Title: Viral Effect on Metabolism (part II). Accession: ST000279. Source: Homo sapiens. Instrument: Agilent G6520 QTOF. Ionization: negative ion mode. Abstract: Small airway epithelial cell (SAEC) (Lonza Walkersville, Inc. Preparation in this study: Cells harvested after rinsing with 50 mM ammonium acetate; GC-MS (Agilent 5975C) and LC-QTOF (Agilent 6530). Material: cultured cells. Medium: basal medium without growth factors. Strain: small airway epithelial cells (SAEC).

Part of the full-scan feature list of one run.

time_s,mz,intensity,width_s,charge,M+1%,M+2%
10,265.149,4.4e5,6,1,13,6
10,293.179,1.5e5,6,1,16,7
10,221.028,6.1e4,6,1,15,7
10,235.044,4.7e4,5,1,15,-
10,311.169,2.3e4,6,1,19,-
10,321.210,2.1e4,6,1,20,-
10,325.184,1.8e4,6,1,22,-
10,207.013,1.3e4,5,1,10,-
10,297.153,1.1e4,5,1,19,-
10,339.199,4.8e3,7,-,-,-
15,291.100,2.8e3,5,-,-,-
16,249.029,8.4e3,27,-,-,-
39,295.180,2.7e3,45,-,-,-
41,271.029,3.9e3,84,-,-,-
43,249.032,8.2e3,7,-,-,-
55,263.042,3.3e3,24,-,-,-
55,255.029,2.8e3,27,-,-,-
67,249.030,9.2e3,58,-,-,-
69,230.993,3.6e3,62,-,-,-
69,339.034,3.3e3,91,-,-,-
80,230.992,3.5e3,10,-,-,-
83,263.044,3.4e3,56,-,-,-
94,330.985,3.0e3,36,-,-,-
94,280.986,2.7e3,26,-,-,-
95,225.079,6.4e3,95,-,-,-
96,295.180,2.7e3,25,-,-,-
98,230.991,3.1e3,21,-,-,-
98,287.101,2.7e3,91,-,-,-
99,336.327,2.0e4,7,1,29,-
99,426.358,1.1e4,6,1,30,-
99,396.348,5.0e3,6,1,39,-
99,366.337,4.8e3,6,-,-,-
99,242.178,4.5e3,8,-,-,-
104,607.385,2.5e4,8,1,36,-
104,755.458,9.9e3,6,1,46,-
104,448.266,9.1e3,7,-,-,-
104,564.344,5.6e3,6,-,-,-
104,781.475,5.2e3,5,-,-,-
104,773.469,4.7e3,7,1,52,-
104,623.374,4.6e3,6,-,-,-
104,633.395,4.2e3,6,-,-,-
104,757.439,3.4e3,7,-,-,-
104,539.315,3.4e3,9,-,-,-
104,699.427,3.1e3,9,-,-,-
104,428.266,2.7e3,6,-,-,-
104,725.446,2.7e3,6,-,-,-
105,432.266,1.1e4,9,-,-,-
105,414.255,9.1e3,8,-,-,-
105,475.305,8.8e3,11,-,-,-
105,418.255,6.6e3,9,-,-,-
105,609.364,6.4e3,7,-,-,-
105,463.291,6.0e3,5,-,-,-
105,391.240,5.2e3,5,-,-,-
105,334.147,5.2e3,10,-,-,-
105,625.394,5.1e3,10,-,-,-
105,446.274,5.1e3,8,-,-,-
105,661.373,4.7e3,10,1,57,-
105,502.255,4.5e3,9,-,-,-
105,474.277,4.5e3,5,-,-,-
105,590.359,4.0e3,9,-,-,-
105,404.235,4.0e3,15,-,-,-
105,650.417,3.8e3,13,-,-,-
105,361.192,3.8e3,9,-,-,-
105,263.107,3.4e3,10,-,-,-
105,491.295,3.3e3,9,-,-,-
105,621.359,3.2e3,16,-,-,-
105,430.253,3.2e3,20,-,-,-
105,624.392,3.0e3,4,-,-,-
105,419.248,2.9e3,9,-,-,-
105,647.369,2.9e3,10,-,-,-
105,392.242,2.8e3,10,-,-,-
105,636.364,2.8e3,19,-,-,-
105,521.302,2.7e3,12,-,-,-
106,291.105,6.0e3,10,-,-,-
106,220.068,5.7e3,9,-,-,-
106,318.151,4.0e3,13,1,30,-
106,590.353,3.7e3,10,-,-,-
106,592.335,3.6e3,19,-,-,-
106,486.258,2.9e3,5,-,-,-
106,610.360,2.8e3,9,-,-,-
106,543.301,2.7e3,5,-,-,-
107,461.292,8.8e3,20,-,-,-
107,202.056,7.5e3,12,1,24,-
107,275.108,5.9e3,9,-,-,-
107,574.314,3.2e3,8,1,54,45
107,531.294,3.0e3,10,-,-,-
107,444.259,3.0e3,7,-,-,-
107,345.090,2.9e3,101,-,-,-
108,249.036,7.8e3,11,-,-,-
108,529.296,3.8e3,13,-,-,-
108,617.358,3.7e3,12,-,-,-
108,445.277,3.3e3,9,-,-,-
108,262.078,3.3e3,9,-,-,-
108,457.290,3.2e3,22,-,-,-
108,538.330,3.1e3,18,-,-,-
108,257.049,3.0e3,11,-,-,-
108,388.136,2.9e3,8,-,-,-
108,603.350,2.9e3,19,1,47,-
108,500.269,2.7e3,8,-,-,-
109,416.271,2.4e4,16,1,29,-
109,275.222,1.9e4,11,1,14,-
109,447.276,8.9e3,20,-,-,-
109,460.304,5.1e3,5,-,-,-
109,304.172,4.9e3,21,-,-,-
109,494.295,4.7e3,17,-,-,-
109,501.284,3.1e3,12,-,-,-
109,477.321,2.8e3,5,-,-,-
109,543.307,2.7e3,12,-,-,-
110,470.257,7.3e3,14,-,-,-
110,472.261,4.3e3,15,-,-,-
110,471.272,3.7e3,17,-,-,-
110,192.071,3.6e3,19,-,-,-
110,255.027,3.6e3,50,-,-,-
110,261.130,3.5e3,19,-,-,-
110,420.264,3.1e3,14,-,-,-
110,318.263,2.8e3,10,-,-,-
111,165.024,3.8e3,14,-,-,-
111,122.970,3.4e3,13,-,-,-
111,497.281,3.4e3,17,-,-,-
111,516.294,2.9e3,14,-,-,-
111,188.943,2.7e3,8,-,-,-
111,499.287,2.7e3,13,-,-,-
112,176.985,3.2e3,15,-,-,-
113,665.338,3.4e3,12,-,-,-
114,515.296,5.7e3,17,-,-,-
114,514.302,5.6e3,17,-,-,-
114,513.298,5.3e3,13,-,-,-
114,287.226,4.0e3,15,-,-,-
114,450.309,3.8e3,14,-,-,-
114,505.279,3.2e3,13,-,-,-
115,581.370,2.4e4,18,1,33,-
115,459.311,1.7e4,18,1,36,-
115,487.285,1.5e4,14,1,40,59
115,449.292,1.1e4,19,-,-,-
115,591.337,7.7e3,18,-,-,-
115,599.379,7.5e3,18,1,42,-
115,609.351,7.2e3,11,1,44,-
115,635.362,6.2e3,19,-,-,-
115,517.289,5.7e3,19,-,-,-
115,511.310,4.8e3,18,-,-,-
115,444.248,4.2e3,11,-,-,-
115,490.300,3.5e3,17,-,-,-
115,537.336,3.4e3,18,-,-,-
115,474.280,3.2e3,10,-,-,-
115,565.322,3.0e3,11,-,-,-
116,433.296,7.5e4,11,1,27,-
116,407.281,2.4e4,16,1,31,8
116,390.255,1.6e4,12,-,-,-
116,435.287,9.8e3,17,-,-,-
116,476.335,9.0e3,9,-,-,-
116,463.299,7.3e3,13,1,34,-
116,473.287,7.0e3,20,-,-,-
116,365.228,6.4e3,19,1,33,-
116,503.285,5.8e3,19,-,-,-
116,347.215,4.9e3,17,-,-,-
116,583.353,4.6e3,19,-,-,-
116,445.290,4.5e3,11,-,-,-
116,364.240,3.7e3,16,-,-,-
116,436.284,3.3e3,13,-,-,-
116,491.276,3.0e3,12,-,-,-
116,530.315,2.8e3,8,-,-,-
117,309.257,5.9e3,8,1,24,-
117,391.252,5.3e3,13,-,-,-
117,624.408,4.1e3,14,-,-,-
117,273.241,4.0e3,12,-,-,-
117,477.329,3.8e3,8,-,-,-
117,415.281,2.9e3,9,-,-,-
118,563.551,1.3e4,10,1,42,11
118,599.526,9.2e3,10,1,41,37
118,535.520,7.6e3,9,1,43,-
118,591.582,7.0e3,10,1,47,-
118,571.495,4.5e3,10,1,43,43
118,405.318,3.1e3,13,-,-,-
118,585.342,2.9e3,14,1,50,-
119,396.348,8.8e3,15,1,27,-
119,242.178,8.6e3,14,-,-,-
119,627.556,5.6e3,10,1,38,36
119,623.572,3.2e3,11,1,55,-
120,366.338,2.4e4,12,1,25,9
120,308.296,7.7e3,12,-,-,-
121,336.327,1.6e5,12,1,23,4
121,426.358,1.4e4,16,1,31,-
121,334.311,2.7e3,14,-,-,-
121,364.357,2.6e3,12,-,-,-
122,626.545,3.7e3,12,-,-,-
123,299.115,3.1e3,12,-,-,-
123,223.135,3.0e3,12,-,-,-
125,123.012,1.2e4,21,-,-,-
127,205.159,3.6e3,11,-,-,-
129,165.979,3.4e3,16,-,-,-
131,186.974,9.1e3,19,1,16,-
131,116.962,5.6e3,29,-,-,-
131,168.965,4.1e3,15,-,-,-
132,305.140,1.3e4,12,1,18,-
132,279.149,9.4e3,12,1,19,-
132,116.928,6.0e3,16,-,-,-
132,509.167,5.9e3,10,1,31,30
132,350.128,5.4e3,11,-,-,-
132,365.109,5.3e3,19,-,-,-
132,463.180,5.2e3,14,-,-,-
132,255.104,4.7e3,12,-,-,-
132,353.202,3.8e3,8,-,-,-
132,275.167,3.7e3,14,-,-,-
132,127.948,3.6e3,10,-,-,-
132,196.995,3.2e3,7,-,-,-
132,143.902,3.0e3,12,-,-,-
132,173.079,2.7e3,19,-,-,-
133,265.147,3.2e6,12,1,13,6
133,293.179,1.1e6,12,1,15,6
133,221.028,5.7e5,12,1,12,5
133,235.043,3.6e5,12,1,14,6
133,311.168,1.7e5,12,1,19,7
133,325.184,1.4e5,12,1,20,8
133,321.210,1.3e5,12,1,18,8
133,207.012,1.1e5,12,1,12,6
133,249.058,1.0e5,12,1,17,7
133,297.153,8.0e4,12,1,19,8
133,261.059,3.9e4,12,1,18,20
133,339.199,3.0e4,14,1,25,12
133,239.075,1.7e4,12,1,17,-
133,227.073,1.3e4,12,1,17,-
133,361.184,1.1e4,13,1,28,18
133,185.028,1.1e4,13,-,-,-
133,213.058,9.6e3,13,1,14,-
133,241.087,9.5e3,11,1,16,-
133,263.071,8.5e3,8,1,18,-
133,349.138,8.2e3,13,-,-,-
133,309.172,7.9e3,13,1,24,-
133,281.134,7.5e3,13,-,-,-
133,333.162,7.3e3,14,-,-,-
133,271.226,6.8e3,17,-,-,-
133,553.280,6.7e3,9,1,31,-
133,275.072,6.7e3,9,1,29,-
133,307.177,6.3e3,12,1,35,-
133,323.106,5.4e3,12,-,-,-
133,377.167,4.8e3,9,-,-,-
133,337.213,4.3e3,6,1,30,-
133,581.315,4.2e3,8,-,-,-
133,291.159,3.9e3,16,-,-,-
133,285.206,3.9e3,17,-,-,-
133,523.188,3.7e3,10,-,-,-
133,299.255,3.4e3,17,-,-,-
133,537.197,3.3e3,10,1,38,-
133,211.048,3.1e3,12,-,-,-
133,419.058,2.9e3,11,-,-,-
133,371.115,2.7e3,16,-,-,-
133,234.039,2.7e3,12,-,-,-
133,277.908,2.7e3,13,-,-,-
134,225.059,5.1e4,12,1,13,-
134,247.045,3.4e4,12,1,16,-
134,237.096,2.3e4,15,1,12,-
134,347.167,2.1e4,13,1,27,-
134,157.066,1.0e4,12,-,-,-
134,183.011,9.9e3,14,1,23,-
134,253.088,9.1e3,12,1,19,-
134,283.136,6.0e3,14,-,-,-
134,171.085,4.8e3,12,-,-,-
134,139.008,3.7e3,14,-,-,-
134,170.003,3.5e3,15,-,-,-
134,156.994,3.1e3,17,-,-,-
134,283.185,2.9e3,7,-,-,-
134,383.126,2.8e3,15,-,-,-
135,281.248,1.0e4,21,1,21,-
135,121.030,7.9e3,21,-,-,-
135,255.027,3.1e3,16,-,-,-
135,181.068,2.8e3,15,-,-,-
136,283.264,7.7e4,21,-,-,-
136,227.201,1.2e4,20,1,19,-
136,383.122,2.8e3,14,-,-,-
136,375.193,2.7e3,18,-,-,-
137,269.238,7.4e3,13,-,-,-
137,165.022,7.2e3,15,-,-,-
137,173.957,5.4e3,18,-,-,-
138,128.035,3.5e3,16,-,-,-
139,1033.988,1.8e4,19,1,25,-
139,209.067,3.5e3,8,-,-,-
140,256.236,1.7e4,22,-,-,-
140,253.217,9.7e3,21,-,-,-
141,966.000,5.5e4,15,-,-,-
141,284.267,1.5e4,21,-,-,-
141,241.217,8.6e3,22,-,-,-
141,715.972,3.5e3,11,-,-,-
141,168.969,3.2e3,9,-,-,-
141,367.353,2.8e3,11,-,-,-
142,119.036,1.3e5,17,1,7,-
142,982.991,1.0e5,15,1,20,4
142,966.997,6.9e4,15,1,20,4
142,996.011,2.9e4,17,1,24,5
142,940.000,2.4e4,12,1,22,4
142,125.008,1.4e4,11,-,-,-
142,955.971,1.3e4,15,1,27,39
142,882.997,4.0e3,15,1,30,-
142,292.890,3.0e3,10,-,-,-
142,312.985,2.9e3,8,-,-,-
142,197.002,2.8e3,10,-,-,-
143,172.958,5.0e4,18,-,-,-
143,154.947,3.5e4,18,-,-,-
143,136.937,9.3e3,18,-,-,-
143,137.028,4.8e3,20,-,-,-
143,174.956,4.6e3,19,-,-,-
143,232.924,3.8e3,18,-,-,-
143,155.947,3.1e3,17,-,-,-
144,271.029,5.4e3,169,-,-,-
144,271.079,2.7e3,7,-,-,-
146,233.154,1.9e4,4,-,-,-
146,433.294,7.2e3,7,-,-,-
148,407.279,3.5e3,15,1,31,-
148,275.219,2.9e3,16,-,-,-
153,844.947,5.1e3,10,1,20,-
155,794.949,5.3e3,12,-,-,-
156,744.952,3.6e3,16,1,24,-
158,130.994,3.4e3,84,-,-,-
159,694.956,3.2e3,15,1,20,-
160,59.015,1.1e4,617,-,-,-
162,180.992,3.7e3,74,-,-,-
162,644.959,2.7e3,19,-,-,-
164,339.034,3.5e3,233,-,-,-
166,325.027,2.8e3,19,-,-,-
168,844.946,3.0e3,18,1,20,-
169,197.061,5.3e3,8,-,-,-
172,794.949,3.4e3,46,-,-,-
173,744.952,2.7e3,24,1,23,-
176,330.983,3.9e3,50,-,-,-
182,263.046,2.9e3,13,-,-,-
189,280.986,3.9e3,55,-,-,-
191,230.990,4.7e3,57,-,-,-
193,215.037,2.8e3,280,-,-,-
196,421.226,6.6e3,9,1,26,13
203,253.074,1.1e4,466,-,-,-
204,353.199,2.7e3,7,-,-,-
206,309.175,3.8e3,12,-,-,-
206,255.026,3.0e3,114,-,-,-
209,248.973,2.1e4,106,-,-,-
209,295.179,3.2e3,12,-,-,-
210,233.002,2.9e3,11,-,-,-
210,394.975,2.7e3,117,-,-,-
211,132.998,2.7e3,331,-,-,-
214,208.072,2.3e4,499,-,-,-
214,397.137,2.7e3,143,1,31,-
216,283.068,4.3e3,9,-,-,-
217,291.102,2.7e3,72,-,-,-
219,262.075,3.1e3,287,-,-,-
220,271.085,7.6e3,501,-,-,-
220,280.986,3.7e3,144,-,-,-
220,287.101,2.9e3,165,-,-,-
221,193.054,2.1e4,504,-,-,-
222,207.070,1.7e5,512,-,-,-
222,325.184,7.2e3,16,-,-,-
226,311.169,7.2e3,20,1,23,-
229,230.991,4.6e3,27,-,-,-
235,285.101,3.6e4,474,-,-,-
235,263.046,3.6e3,69,-,-,-
236,297.153,3.0e3,24,1,34,-
239,225.080,6.6e3,466,-,-,-
239,311.296,4.5e3,15,1,23,-
240,180.992,4.5e3,191,-,-,-
241,233.003,3.0e3,22,-,-,-
246,211.065,5.6e3,453,-,-,-
248,274.054,4.7e3,230,-,-,-
248,275.106,3.8e3,141,-,-,-
252,251.095,5.4e3,13,-,-,-
253,365.110,4.5e3,379,-,-,-
254,379.251,5.0e3,12,1,28,-
254,130.994,4.5e3,63,-,-,-
255,283.265,2.3e5,13,1,19,3
264,177.043,1.3e4,806,-,-,-
264,269.248,6.9e3,16,1,23,-
264,230.991,4.3e3,58,-,-,-
266,291.103,3.0e3,42,-,-,-
272,255.234,1.8e5,14,1,17,2
272,351.222,4.1e3,14,1,30,-
278,351.094,4.7e3,366,-,-,-
283,241.218,7.1e3,21,1,21,-
283,135.972,2.7e3,35,-,-,-
285,248.973,3.7e4,45,1,4,-
286,249.031,1.1e4,98,1,12,-
292,248.052,2.9e3,61,-,-,-
294,227.202,1.8e4,15,1,16,-
302,313.218,1.2e4,14,1,25,-
315,301.217,4.6e3,18,1,30,-
316,303.233,7.6e3,13,1,28,-
316,301.219,4.8e3,11,1,29,-
317,199.171,1.4e4,13,1,15,-
319,299.202,1.9e4,13,1,24,-
321,325.023,4.2e3,213,-,-,-
322,286.103,6.1e3,445,-,-,-
322,291.103,3.1e3,77,-,-,-
322,345.089,3.0e3,225,1,25,-
323,1040.039,1.2e4,4,1,27,-
323,1176.236,9.0e3,4,1,35,-
323,311.177,3.2e3,10,-,-,-
324,263.045,3.2e3,106,-,-,-
332,185.155,2.7e3,18,-,-,-
333,237.085,4.9e3,8,-,-,-
337,205.055,3.8e3,788,-,-,-
339,230.991,3.8e3,25,-,-,-
341,247.048,1.8e4,235,-,-,-
341,171.139,1.1e4,15,1,13,-
342,271.028,3.5e3,110,-,-,-
343,255.027,3.1e3,104,-,-,-
